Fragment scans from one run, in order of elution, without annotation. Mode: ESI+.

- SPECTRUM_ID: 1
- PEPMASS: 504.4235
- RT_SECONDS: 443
#Ion m/z	Abund
310.310	100
504.428	69
311.318	31
171.142	15
311.287	14
199.160	9
502.338	8
298.096	8
502.283	8
133.106	7
126.099	7
199.124	7
89.060	5
249.093	5

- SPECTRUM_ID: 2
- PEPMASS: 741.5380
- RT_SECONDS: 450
#Ion m/z	Abund
283.260	100
675.473	23
284.270	21
741.537	21
676.467	13
133.089	8
177.114	8
255.227	6
415.343	5
676.410	5
676.374	5
227.200	5
285.255	4
284.227	4

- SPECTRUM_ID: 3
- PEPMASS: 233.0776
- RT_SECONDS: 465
#Ion m/z	Abund
233.080	100
226.830	13

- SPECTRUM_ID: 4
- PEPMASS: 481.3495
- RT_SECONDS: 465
#Ion m/z	Abund
481.347	100
479.336	12
125.095	6
189.107	3
479.231	3
97.101	2
227.108	2
143.107	2
195.105	2
177.109	1
107.084	1
377.219	1
365.320	1
169.128	1

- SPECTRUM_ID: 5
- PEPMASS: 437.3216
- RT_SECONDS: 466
#Ion m/z	Abund
437.317	100
98.985	37
239.133	14
379.289	8
435.279	5
95.091	4
380.286	3
187.036	3
378.230	3
159.104	3
417.235	3
227.135	3
421.365	3
116.974	2

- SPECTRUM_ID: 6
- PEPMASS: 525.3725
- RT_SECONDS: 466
#Ion m/z	Abund
525.373	100
523.358	38
227.128	10
245.133	9
339.288	6
509.381	5
211.093	3
284.269	3
411.234	2
325.121	2
278.204	2
251.051	2
509.324	2
202.138	2

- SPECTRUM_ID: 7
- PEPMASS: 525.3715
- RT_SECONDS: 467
#Ion m/z	Abund
525.373	100
523.358	21
245.138	13
227.128	13
509.383	12
339.290	10
509.325	9
523.291	5
246.142	5
510.378	4
243.125	4
505.333	3
522.341	2
171.097	2

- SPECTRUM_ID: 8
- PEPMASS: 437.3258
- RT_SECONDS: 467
#Ion m/z	Abund
98.983	100
379.296	48
239.139	35
435.273	11
116.997	8
98.953	7
297.228	7
321.024	5
378.935	5
379.211	5
80.973	5
257.129	5
310.061	5
215.136	4

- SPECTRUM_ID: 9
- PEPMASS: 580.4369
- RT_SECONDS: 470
#Ion m/z	Abund
339.287	100
227.200	52
297.278	45
299.139	38
143.104	37
171.138	32
283.255	30
199.172	23
228.204	20
299.097	20
311.276	19
340.269	18
563.387	18
189.097	17

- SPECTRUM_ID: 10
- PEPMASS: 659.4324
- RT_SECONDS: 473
#Ion m/z	Abund
659.429	100
657.457	22
117.094	5
233.171	4
291.220	3
267.155	3
403.199	3
487.281	2
255.225	2
229.125	2
284.233	2
177.095	2
118.094	2
273.186	2

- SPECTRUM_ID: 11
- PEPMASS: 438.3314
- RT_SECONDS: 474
#Ion m/z	Abund
98.983	100
379.299	29
380.295	22
95.082	18
379.264	16
116.987	14
239.141	11
239.098	9
399.229	8
111.080	8
179.072	7
211.108	7
201.100	7
240.150	7

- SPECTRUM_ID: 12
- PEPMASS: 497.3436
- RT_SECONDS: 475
#Ion m/z	Abund
497.343	100
311.289	5
481.386	3
495.319	3
171.138	2
479.373	2
161.094	2
217.152	2
97.095	1
495.817	1
97.106	1
495.275	1
353.202	1
495.757	1

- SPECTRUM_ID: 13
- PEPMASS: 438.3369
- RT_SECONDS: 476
#Ion m/z	Abund
98.984	100
239.143	50
379.292	47
380.310	17
156.094	11
127.074	11
240.140	9
213.125	9
263.208	8
80.973	7
325.110	6
379.211	5
436.427	5
257.133	5

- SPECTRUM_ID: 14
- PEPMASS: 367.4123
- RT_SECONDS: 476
#Ion m/z	Abund
367.413	100
365.213	15
159.151	10
365.392	6
145.131	5
213.210	5
247.290	4
133.126	4
105.093	3
173.173	3
241.243	3
147.148	3
199.191	3
157.134	3

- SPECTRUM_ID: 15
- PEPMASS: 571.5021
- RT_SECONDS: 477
#Ion m/z	Abund
571.502	100
257.085	29
165.053	10
569.533	7
569.494	6
211.067	6
313.153	5
443.321	5
257.023	4
499.388	3
193.053	3
369.234	3
258.092	2
239.071	2

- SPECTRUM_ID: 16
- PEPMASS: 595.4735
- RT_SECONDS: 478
#Ion m/z	Abund
595.473	100
593.460	27
539.407	5
593.520	4
593.394	3
537.376	3
221.267	2
493.406	2
522.501	2
575.499	2
113.117	2
99.067	2
229.150	2
255.275	2

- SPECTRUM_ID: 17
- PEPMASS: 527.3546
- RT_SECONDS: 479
#Ion m/z	Abund
527.355	100
525.380	15
524.404	7
524.369	5
215.170	4
510.397	4
95.089	4
243.183	4
316.138	4
338.262	3
269.142	3
177.164	3
253.153	3
381.188	3

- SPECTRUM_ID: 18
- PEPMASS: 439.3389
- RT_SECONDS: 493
#Ion m/z	Abund
439.341	100
98.984	31
379.308	11
95.047	7
381.285	7
158.084	6
379.280	6
198.185	5
140.084	5
106.090	5
401.226	5
401.278	5
226.224	5
267.171	4

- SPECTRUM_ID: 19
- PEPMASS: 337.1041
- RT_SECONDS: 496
#Ion m/z	Abund
185.144	100
319.128	72
252.188	69
157.101	50
201.123	49
183.109	47
191.024	23

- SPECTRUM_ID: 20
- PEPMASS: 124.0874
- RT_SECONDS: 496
#Ion m/z	Abund
124.086	100
123.034	12
124.116	11
124.038	11

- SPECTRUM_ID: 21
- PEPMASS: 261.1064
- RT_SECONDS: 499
#Ion m/z	Abund
261.103	100
223.134	3

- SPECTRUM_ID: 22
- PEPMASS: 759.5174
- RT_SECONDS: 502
#Ion m/z	Abund
759.516	100
757.561	43
756.556	37
98.985	20
379.287	20
367.075	7
283.263	7
255.233	7
380.287	6
755.526	6
239.141	5
240.128	5
199.130	5
98.066	5

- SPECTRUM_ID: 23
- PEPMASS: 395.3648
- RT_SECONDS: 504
#Ion m/z	Abund
395.362	100
199.147	15
159.115	13
145.101	13
157.103	10
393.339	9
109.096	9
214.155	9
393.294	8
133.105	7
95.056	6
173.127	6
185.129	6
107.091	6

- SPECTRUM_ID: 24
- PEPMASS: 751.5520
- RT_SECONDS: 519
#Ion m/z	Abund
255.230	100
199.167	89
227.198	70
171.136	61
256.234	20
228.199	11
283.259	11
143.108	10
749.500	10
200.169	7
685.466	7
257.246	6
748.571	6
748.472	6

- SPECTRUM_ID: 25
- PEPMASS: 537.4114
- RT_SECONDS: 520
#Ion m/z	Abund
537.410	100
255.156	11
285.244	5
535.430	4
227.199	4
109.099	3
197.057	3
282.241	3
535.386	3
182.138	3
161.035	3
339.286	3
419.313	3
220.838	2

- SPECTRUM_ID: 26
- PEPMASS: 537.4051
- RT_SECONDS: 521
#Ion m/z	Abund
537.413	100
227.210	10
255.226	9
535.419	8
285.234	7
240.103	6
521.384	6
227.189	5
320.909	4
225.089	4
257.168	4
270.229	4
373.239	4
177.096	4

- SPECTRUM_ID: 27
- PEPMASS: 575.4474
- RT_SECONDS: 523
#Ion m/z	Abund
199.167	100
227.198	95
228.202	15
200.171	11
171.136	9
255.229	6

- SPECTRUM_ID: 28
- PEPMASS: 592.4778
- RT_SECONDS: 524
#Ion m/z	Abund
199.169	100
227.201	93
171.139	71
255.231	71
173.156	55
117.089	53
115.110	46
175.132	41
256.229	31
200.171	26
228.196	20
171.113	18
101.097	15
115.074	15

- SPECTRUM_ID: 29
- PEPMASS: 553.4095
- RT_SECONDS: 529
#Ion m/z	Abund
553.403	100
279.223	9
227.201	8
297.198	6
535.433	6
93.069	6
107.088	5
227.159	5
257.176	5
537.383	5
493.473	4
177.177	4
283.261	4
313.285	4

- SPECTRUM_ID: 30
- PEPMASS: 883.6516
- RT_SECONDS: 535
#Ion m/z	Abund
227.198	100
283.262	14
228.204	14
171.138	10
823.610	9
824.607	6
255.233	5
199.167	3
255.208	3
101.072	2
825.608	2
284.258	2
881.632	2

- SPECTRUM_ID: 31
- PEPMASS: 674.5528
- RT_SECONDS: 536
#Ion m/z	Abund
254.246	100
226.212	81
674.556	70
255.240	28
227.215	21
282.279	5
464.352	5
256.230	5
493.401	4
672.521	4
256.202	4
358.293	3
492.376	3
176.127	3

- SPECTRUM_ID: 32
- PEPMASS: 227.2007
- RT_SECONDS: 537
#Ion m/z	Abund
227.199	100
169.128	8
127.098	8
109.102	7

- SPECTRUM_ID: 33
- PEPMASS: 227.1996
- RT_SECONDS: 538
#Ion m/z	Abund
227.202	100
227.127	9
227.350	2

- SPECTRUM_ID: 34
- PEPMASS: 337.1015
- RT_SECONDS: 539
#Ion m/z	Abund
337.098	100
321.329	14
209.151	5

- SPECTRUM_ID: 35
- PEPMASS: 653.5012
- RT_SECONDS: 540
#Ion m/z	Abund
371.229	100
372.239	80
651.444	51
651.481	32
337.107	24
479.347	24
373.255	23
313.182	23
293.200	22
125.100	22
115.105	20
117.082	18
329.164	18
121.101	18

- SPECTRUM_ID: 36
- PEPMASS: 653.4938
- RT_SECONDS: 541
#Ion m/z	Abund
653.496	100
371.243	14
228.207	9
651.491	7
269.715	5
313.207	4
314.185	4
411.355	4
229.188	4
493.307	4
259.140	4
372.249	4
229.168	3
291.118	3

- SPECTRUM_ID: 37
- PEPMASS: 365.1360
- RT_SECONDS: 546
#Ion m/z	Abund
213.159	100
363.298	46

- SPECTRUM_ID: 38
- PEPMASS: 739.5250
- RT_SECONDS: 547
#Ion m/z	Abund
739.530	100
227.200	71
228.201	27
736.579	6
229.202	4
360.292	4
737.499	3
283.264	3
157.124	3
737.472	3
411.274	3
309.260	3
228.135	2
359.279	2

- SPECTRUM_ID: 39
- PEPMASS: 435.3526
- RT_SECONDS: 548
#Ion m/z	Abund
98.982	100
435.349	25
211.108	12
211.099	12
323.229	11
295.213	5
183.084	5
324.245	5
433.362	5
116.994	4
213.113	4
365.137	4
295.195	4
379.292	4

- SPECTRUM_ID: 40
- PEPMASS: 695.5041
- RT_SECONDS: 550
#Ion m/z	Abund
695.506	100
227.199	72
228.188	18
693.572	9
239.140	7
693.508	7
231.201	7
229.207	6
117.865	6
438.340	6
440.262	6
255.227	6
413.249	6
692.490	6

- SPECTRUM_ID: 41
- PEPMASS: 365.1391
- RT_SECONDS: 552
#Ion m/z	Abund
180.994	100
321.224	73
363.278	64

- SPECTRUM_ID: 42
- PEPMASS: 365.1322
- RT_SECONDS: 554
#Ion m/z	Abund
365.129	100
285.221	9
152.988	8
243.098	5
200.989	2

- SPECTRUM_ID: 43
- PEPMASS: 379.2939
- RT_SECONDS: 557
#Ion m/z	Abund
98.983	100
240.116	11
277.197	10
239.144	10
267.168	9
377.270	8
377.318	7
195.133	4

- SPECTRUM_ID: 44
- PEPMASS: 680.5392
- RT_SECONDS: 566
#Ion m/z	Abund
680.539	100
256.237	28
227.203	22
255.230	21
228.204	18
365.130	17
257.237	13
229.204	12
337.101	10
366.135	9
227.172	6
257.206	6
255.159	5
258.235	5

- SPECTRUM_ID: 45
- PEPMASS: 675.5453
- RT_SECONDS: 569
#Ion m/z	Abund
255.232	100
227.200	92
256.236	17
228.203	16
199.169	12
283.264	12
171.140	4
311.290	3
675.546	3
229.201	2

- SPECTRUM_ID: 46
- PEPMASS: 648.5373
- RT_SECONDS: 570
#Ion m/z	Abund
255.229	100
227.199	97
648.543	62
337.101	28
228.206	19
256.237	18
283.256	6
199.170	6
256.190	4
255.093	3
441.293	3
338.107	3
231.166	3
337.053	3

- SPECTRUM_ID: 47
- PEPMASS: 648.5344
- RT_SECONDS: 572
#Ion m/z	Abund
227.200	100
255.231	86
648.542	79
337.102	62
228.203	20
256.234	17
199.166	12
283.266	12
311.294	12
171.139	6
253.228	5
321.274	5
199.132	5
338.117	5

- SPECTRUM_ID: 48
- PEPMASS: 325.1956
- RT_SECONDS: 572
#Ion m/z	Abund
325.194	100
116.974	15
269.116	14
98.984	13
214.080	12
261.899	11
323.280	11
116.993	6

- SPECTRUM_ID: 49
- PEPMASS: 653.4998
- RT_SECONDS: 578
#Ion m/z	Abund
653.496	100
337.101	77
338.099	20
397.260	7
230.136	6
319.225	5
121.083	5
195.106	5
205.111	5
637.494	5
637.456	5
205.083	4
97.095	4
385.207	4

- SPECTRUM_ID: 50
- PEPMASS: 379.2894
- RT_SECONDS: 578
#Ion m/z	Abund
98.986	100
377.338	18
121.104	16
377.161	13
239.139	8
112.040	5

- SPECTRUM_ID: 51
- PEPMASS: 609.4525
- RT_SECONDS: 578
#Ion m/z	Abund
591.509	100
313.279	93
311.252	60
353.286	57
283.252	44
261.225	39
575.429	33
192.175	29
482.363	29
251.190	29
269.128	29
313.211	29
480.431	29
227.128	27

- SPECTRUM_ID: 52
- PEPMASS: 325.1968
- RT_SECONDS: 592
#Ion m/z	Abund
325.198	100
123.989	9
205.077	8
178.930	4
265.112	3

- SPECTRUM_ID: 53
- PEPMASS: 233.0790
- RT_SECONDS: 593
#Ion m/z	Abund
225.946	100

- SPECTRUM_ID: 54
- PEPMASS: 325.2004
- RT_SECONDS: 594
#Ion m/z	Abund
325.200	100
323.166	5
280.983	4
293.182	3
267.147	3
280.886	3
259.095	3

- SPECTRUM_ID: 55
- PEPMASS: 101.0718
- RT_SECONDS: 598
#Ion m/z	Abund
101.073	100
100.504	20
99.920	6

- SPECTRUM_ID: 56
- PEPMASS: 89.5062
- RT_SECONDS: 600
#Ion m/z	Abund
86.995	100
87.006	75
87.997	31
87.497	23
87.136	7
87.804	7
87.418	6

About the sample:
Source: Homo sapiens
Instrument: maXis
Preparation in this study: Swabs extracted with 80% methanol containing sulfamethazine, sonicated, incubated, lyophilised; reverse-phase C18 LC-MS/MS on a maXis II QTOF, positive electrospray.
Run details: treatment: decomposition of donor body outdoors; extract: 80% methanol; method: reverse phase C18, positive ESI, maXis II; material: skin swab; clinical group: deceased
Dataset: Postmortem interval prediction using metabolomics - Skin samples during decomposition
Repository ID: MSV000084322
